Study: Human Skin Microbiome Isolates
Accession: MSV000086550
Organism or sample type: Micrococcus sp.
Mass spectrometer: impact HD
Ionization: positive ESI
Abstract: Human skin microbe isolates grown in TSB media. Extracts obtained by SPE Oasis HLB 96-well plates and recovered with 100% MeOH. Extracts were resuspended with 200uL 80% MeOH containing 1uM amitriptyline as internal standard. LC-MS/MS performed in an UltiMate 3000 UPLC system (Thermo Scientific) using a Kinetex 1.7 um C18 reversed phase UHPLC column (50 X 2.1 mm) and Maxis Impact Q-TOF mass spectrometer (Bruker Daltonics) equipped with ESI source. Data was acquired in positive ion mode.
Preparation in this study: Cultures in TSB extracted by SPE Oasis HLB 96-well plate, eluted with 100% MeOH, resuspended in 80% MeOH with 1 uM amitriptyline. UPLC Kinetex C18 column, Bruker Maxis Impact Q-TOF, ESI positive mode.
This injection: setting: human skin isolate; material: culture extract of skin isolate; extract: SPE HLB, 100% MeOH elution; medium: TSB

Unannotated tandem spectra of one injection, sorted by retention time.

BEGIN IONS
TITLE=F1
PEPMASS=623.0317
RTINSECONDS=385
269.9236 4
287.9348 5
289.9307 8
331.9435 11
351.9515 9
353.9458 5
373.9556 5
393.9647 20
413.9700 15
415.9662 12
455.9827 19
457.9777 8
475.9889 21
477.9847 38
540.0039 100
541.0062 11
558.0156 31
623.0308 88
END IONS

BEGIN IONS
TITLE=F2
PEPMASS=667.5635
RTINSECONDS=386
70.0305 9
115.0586 100
116.0425 15
116.0618 11
133.0709 7
141.0405 5
159.0543 7
237.2041 6
283.2490 28
305.2793 4
311.2839 24
312.2881 5
333.2805 17
351.2913 43
352.2822 27
353.2795 9
369.3024 44
370.3065 13
387.3119 4
667.5632 54
END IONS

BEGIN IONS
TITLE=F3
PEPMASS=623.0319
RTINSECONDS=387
125.9645 4
287.9359 4
289.9311 7
290.9134 4
291.9261 4
331.9435 13
351.9502 9
353.9465 6
373.9568 4
393.9642 21
395.9619 4
413.9699 13
415.9662 13
455.9829 22
457.9782 8
475.9901 23
477.9853 40
478.9868 4
540.0037 100
541.0062 10
558.0157 31
623.0314 83
END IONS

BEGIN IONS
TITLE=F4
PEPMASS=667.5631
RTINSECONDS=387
70.0293 10
115.0582 100
116.0431 21
116.0604 7
133.0721 9
159.0528 11
237.2053 11
283.2502 31
284.2540 8
311.2834 29
312.2861 5
333.2792 13
351.2912 60
352.2787 35
353.2829 7
369.3027 59
370.3060 17
387.3131 7
667.5621 58
END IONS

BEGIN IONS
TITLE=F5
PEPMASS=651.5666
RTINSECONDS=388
70.0322 10
115.0583 100
116.0429 12
116.0619 7
133.0720 8
141.0383 5
159.0545 7
237.2050 14
238.2096 5
333.2809 14
351.2926 54
352.2769 27
353.2814 11
369.3023 46
370.3066 14
387.3135 10
388.3175 6
397.3334 8
651.5659 40
END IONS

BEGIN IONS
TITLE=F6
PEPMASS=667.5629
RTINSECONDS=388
70.0311 11
115.0587 100
116.0430 16
116.0607 6
133.0718 6
159.0536 6
283.2511 31
284.2526 5
311.2835 33
333.2787 13
351.2908 53
352.2789 39
353.2798 6
369.3034 40
370.3064 11
387.3127 5
667.5610 39
END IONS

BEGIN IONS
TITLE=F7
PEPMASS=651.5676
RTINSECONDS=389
70.0303 13
95.0533 6
115.0585 100
116.0431 17
116.0621 10
159.0529 6
237.2033 21
265.2417 6
305.2818 6
333.2788 16
334.2831 7
351.2908 68
352.2809 36
353.2801 7
369.3033 38
370.3113 18
387.3111 9
388.3180 8
397.3367 14
398.3471 6
633.5581 6
651.5676 34
END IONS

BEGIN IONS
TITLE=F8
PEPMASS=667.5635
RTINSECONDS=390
70.0304 8
115.0587 100
116.0417 19
116.0623 10
133.0710 6
159.0536 7
237.2061 5
283.2510 34
311.2835 38
312.2907 5
333.2803 16
334.2807 6
351.2922 54
352.2796 39
353.2803 11
369.3024 44
370.3059 8
387.3161 5
667.5632 43
END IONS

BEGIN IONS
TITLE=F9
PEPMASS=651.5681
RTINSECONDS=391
70.0292 7
109.0720 6
115.0578 100
116.0435 14
116.0613 9
121.0732 6
133.0746 5
159.0525 6
237.2039 9
254.2339 6
265.2348 5
283.2517 8
333.2795 14
351.2924 59
352.2812 29
353.2786 12
369.3021 50
370.3056 10
387.3123 18
388.3126 7
397.3370 15
651.5656 47
END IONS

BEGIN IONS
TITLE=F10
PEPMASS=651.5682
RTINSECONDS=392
70.0307 6
115.0581 100
116.0426 25
121.0755 5
133.0708 10
141.0385 8
159.0548 12
237.2051 20
265.2353 8
269.2415 5
306.2740 5
311.2879 7
333.2812 19
334.2906 9
351.2925 68
352.2776 29
353.2774 8
369.3031 60
370.3053 8
387.3152 13
397.3334 14
651.5664 40
END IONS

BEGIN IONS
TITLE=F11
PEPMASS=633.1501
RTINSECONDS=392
194.9820 3
216.9051 2
223.0444 4
301.0499 2
355.0605 5
356.0657 3
357.0622 5
631.4667 2
633.1490 100
END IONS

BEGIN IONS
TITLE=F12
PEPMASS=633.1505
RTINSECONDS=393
194.9829 4
223.0465 1
224.0471 1
225.0309 2
226.0286 2
227.0250 1
285.9908 1
286.9937 2
299.0512 3
301.0430 1
355.0624 3
356.0652 2
357.0605 6
358.0594 1
361.0208 1
362.0188 1
439.3720 1
633.1509 100
END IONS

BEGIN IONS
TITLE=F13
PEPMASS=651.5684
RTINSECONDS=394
70.0303 5
115.0585 100
116.0416 18
133.0716 5
141.0409 6
237.2054 10
283.2512 4
309.2809 6
311.2777 5
333.2805 10
351.2915 39
352.2853 25
353.2879 5
369.3017 31
370.3054 13
387.3107 7
397.3419 8
649.4436 4
649.5475 5
651.5651 26
END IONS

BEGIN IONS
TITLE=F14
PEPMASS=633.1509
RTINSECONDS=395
91.0275 1
223.0447 2
224.0444 3
226.0269 1
227.0262 2
268.9866 1
284.9990 2
287.9946 1
299.0509 3
300.0499 1
301.0475 2
355.0605 4
356.0561 2
357.0573 5
359.0197 1
361.0141 2
633.1487 100
END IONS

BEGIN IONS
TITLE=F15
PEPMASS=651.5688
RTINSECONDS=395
70.0283 5
115.0585 100
116.0438 15
133.0711 10
141.0407 4
159.0553 11
237.2027 8
305.2868 5
333.2766 19
351.2912 45
352.2846 24
353.2833 10
369.3030 56
370.3053 15
387.3189 14
397.3363 11
398.3374 5
551.5085 4
633.5625 6
651.5662 31
END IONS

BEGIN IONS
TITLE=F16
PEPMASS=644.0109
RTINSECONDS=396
115.0579 6
255.2159 34
256.2214 7
271.2166 7
283.2491 100
284.2535 29
311.2831 28
312.2828 15
367.3535 5
640.5801 15
641.4042 8
641.5970 9
642.4209 32
644.0143 6
END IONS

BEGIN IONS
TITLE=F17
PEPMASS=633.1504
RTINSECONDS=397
194.9837 4
223.0462 5
225.0330 3
226.0298 3
268.9804 3
301.0449 4
302.0522 2
355.0641 4
356.0587 3
357.0574 7
361.0238 3
373.0981 2
437.1864 4
629.3843 2
633.1500 100
END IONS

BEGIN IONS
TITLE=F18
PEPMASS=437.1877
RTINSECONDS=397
183.1245 4
184.8669 4
229.1364 15
437.1867 100
END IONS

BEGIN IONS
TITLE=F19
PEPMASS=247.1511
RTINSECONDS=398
98.0291 7
107.0313 10
120.0538 12
124.0603 100
125.0635 8
148.0623 30
149.0667 5
153.0428 5
154.0491 13
165.0898 10
END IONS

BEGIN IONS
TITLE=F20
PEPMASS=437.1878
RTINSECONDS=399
183.1273 6
184.8652 4
229.1360 11
437.1871 100
END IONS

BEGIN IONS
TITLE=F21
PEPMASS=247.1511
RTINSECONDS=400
83.0279 6
98.0294 7
107.0306 13
120.0544 13
124.0598 100
125.0625 6
148.0618 21
154.0517 6
165.0906 9
END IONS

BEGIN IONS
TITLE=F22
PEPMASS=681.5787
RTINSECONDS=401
70.0305 13
115.0581 100
116.0421 29
133.0715 7
141.0377 5
159.0527 15
237.2023 5
297.2661 6
311.2829 16
333.2784 9
351.2890 35
352.2754 39
353.2875 5
369.3022 46
370.3076 12
387.3109 9
509.4550 6
678.5804 7
681.5789 54
END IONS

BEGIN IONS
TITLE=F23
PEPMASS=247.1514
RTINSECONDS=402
98.0300 4
107.0309 13
120.0524 11
124.0597 100
125.0620 5
148.0626 20
154.0519 8
165.0902 9
END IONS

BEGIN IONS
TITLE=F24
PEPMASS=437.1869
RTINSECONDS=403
86.0641 4
183.1295 11
229.1372 15
237.0912 5
303.1098 6
435.2768 4
437.1876 100
END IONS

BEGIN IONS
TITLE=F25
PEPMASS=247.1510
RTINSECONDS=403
98.0299 9
107.0301 9
120.0525 18
124.0603 100
125.0614 11
148.0625 25
154.0518 13
165.0915 10
END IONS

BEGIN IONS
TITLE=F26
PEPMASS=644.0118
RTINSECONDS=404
115.0619 8
171.0438 6
255.2154 23
256.2208 11
283.2496 100
284.2532 17
311.2832 29
312.2873 11
495.3023 5
640.5834 12
641.5613 6
642.4324 9
END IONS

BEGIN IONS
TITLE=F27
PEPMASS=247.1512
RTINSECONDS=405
107.0307 7
120.0537 14
124.0599 100
125.0623 7
148.0638 16
154.0500 6
172.0888 4
END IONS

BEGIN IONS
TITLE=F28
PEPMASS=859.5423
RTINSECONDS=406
323.0949 1
370.2572 1
711.5153 1
740.4547 1
859.5430 100
END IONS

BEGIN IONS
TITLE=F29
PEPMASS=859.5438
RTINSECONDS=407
323.0828 1
565.5182 1
697.4878 1
857.1882 1
857.5385 1
859.5432 100
END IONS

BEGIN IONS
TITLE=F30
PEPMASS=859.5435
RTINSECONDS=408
689.5530 1
859.5431 100
END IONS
